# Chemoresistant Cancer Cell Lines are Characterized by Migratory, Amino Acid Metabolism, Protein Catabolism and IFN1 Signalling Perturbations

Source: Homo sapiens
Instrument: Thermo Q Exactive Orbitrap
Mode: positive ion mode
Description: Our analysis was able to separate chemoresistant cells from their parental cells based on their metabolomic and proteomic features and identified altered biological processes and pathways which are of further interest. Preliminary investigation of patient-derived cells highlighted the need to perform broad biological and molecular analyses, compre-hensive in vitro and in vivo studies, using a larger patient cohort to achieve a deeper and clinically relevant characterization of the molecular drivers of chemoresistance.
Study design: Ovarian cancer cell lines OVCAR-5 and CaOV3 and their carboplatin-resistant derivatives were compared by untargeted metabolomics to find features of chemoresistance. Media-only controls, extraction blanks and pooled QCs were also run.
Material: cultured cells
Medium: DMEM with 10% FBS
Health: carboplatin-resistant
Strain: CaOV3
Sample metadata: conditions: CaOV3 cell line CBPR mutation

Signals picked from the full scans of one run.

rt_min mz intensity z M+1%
1.32 103.9555 2.4e7 - -
3.00 212.0953 4.4e7 1 7
3.02 492.3243 1.8e7 1 33
3.02 838.5579 7.6e6 1 52
3.02 792.5745 5.8e6 1 52
3.02 790.5581 5.7e6 1 47
3.02 814.5589 5.7e6 1 54
3.03 788.5430 6.6e6 1 46
3.06 934.6406 8.5e6 1 67
3.06 351.2894 6.0e6 - -
3.06 904.5905 5.8e6 1 47
3.08 1194.8200 2.1e7 1 79
3.11 369.2999 2.0e7 1 29
3.11 386.3265 1.5e7 1 24
3.11 473.3185 8.3e6 1 40
3.12 680.4792 2.1e8 1 48
3.12 663.4538 5.6e7 1 51
3.12 490.3452 1.1e7 1 35
3.12 1070.7567 8.4e6 1 78
3.14 391.2843 1.5e8 1 27
3.14 750.4064 8.5e7 1 49
3.14 149.0232 1.9e7 1 11
3.14 709.3774 1.1e7 1 57
3.17 742.6369 6.1e7 1 46
3.17 403.2327 2.0e7 1 23
3.17 741.6399 1.5e7 - -
3.18 744.5875 7.6e6 - -
3.18 780.5518 7.0e6 1 54
3.20 376.3419 1.5e7 1 23
3.20 806.5683 1.3e7 1 56
3.20 834.5993 9.4e6 1 55
3.20 832.5844 9.3e6 - -
3.20 359.3156 6.2e6 1 24
3.21 756.5527 3.1e7 1 44
3.21 808.5839 2.5e7 1 49
3.21 338.3417 2.4e7 - -
3.21 836.6143 6.8e6 1 58
3.23 784.5839 5.8e7 - -
3.23 782.5681 2.4e7 - -
3.24 730.5377 5.3e7 1 43
3.26 810.5994 2.5e7 1 48
3.27 714.6052 1.0e8 - -
3.27 785.5878 2.9e7 - -
3.27 783.5716 1.1e7 - -
3.27 813.6186 9.3e6 1 78
3.27 728.5195 5.6e6 - -
3.29 758.5682 1.5e8 1 46
3.29 760.5832 1.4e8 1 44
3.29 732.5531 1.3e8 1 46
3.29 786.5996 1.2e8 1 50
3.29 704.5214 3.2e7 1 43
3.29 706.5363 1.8e7 1 43
3.29 794.6066 1.1e7 1 49
3.29 792.5908 9.4e6 - -
3.29 339.3451 6.3e6 - -
3.29 87.4001 6.3e6 - -
3.30 768.5973 7.4e6 - -
3.32 812.6146 1.9e7 - -
3.32 719.5790 8.0e6 1 33
3.33 762.5909 1.8e7 - -
3.33 716.5562 6.6e6 - -
3.35 744.5953 1.6e7 1 48
3.36 747.6068 5.8e6 - -
3.39 393.2859 1.5e8 1 24
3.39 279.1590 1.5e7 - -
3.39 703.5739 1.5e7 - -
3.39 770.6083 9.9e6 - -
3.41 715.6084 4.2e7 - -
3.41 376.2590 2.8e7 1 25
3.41 718.5769 1.8e7 - -
3.41 701.5578 7.9e6 1 48
3.42 390.3212 1.0e7 - -
3.42 796.6225 6.4e6 - -
3.44 713.6082 2.4e7 - -
3.44 746.6114 1.4e7 - -
3.44 704.5772 6.7e6 1 34
3.45 404.3369 2.3e7 1 22
3.45 716.6115 1.1e7 - -
3.47 387.3103 2.2e8 1 25
3.47 768.5291 5.7e6 - -
3.48 685.5768 2.8e7 - -
3.48 348.3107 1.1e7 - -
3.48 772.6177 7.6e6 - -
3.50 747.6142 6.6e6 - -
3.50 409.2928 5.6e6 - -
3.52 290.1420 9.5e6 1 14
3.53 686.5737 1.0e8 1 42
3.55 454.3894 3.4e7 - -
3.56 658.5429 1.2e7 1 53
3.64 367.1321 7.7e7 1 21
3.65 455.3926 1.1e7 - -
3.65 331.2842 7.0e6 - -
3.65 772.6278 6.0e6 - -
3.67 428.3730 3.1e7 - -
3.67 452.3736 1.3e7 - -
3.73 426.3578 2.5e8 1 29
3.73 424.3421 2.0e7 1 29
3.73 429.3768 8.8e6 - -
3.79 399.3300 1.2e7 - -
3.79 402.3488 7.3e6 - -
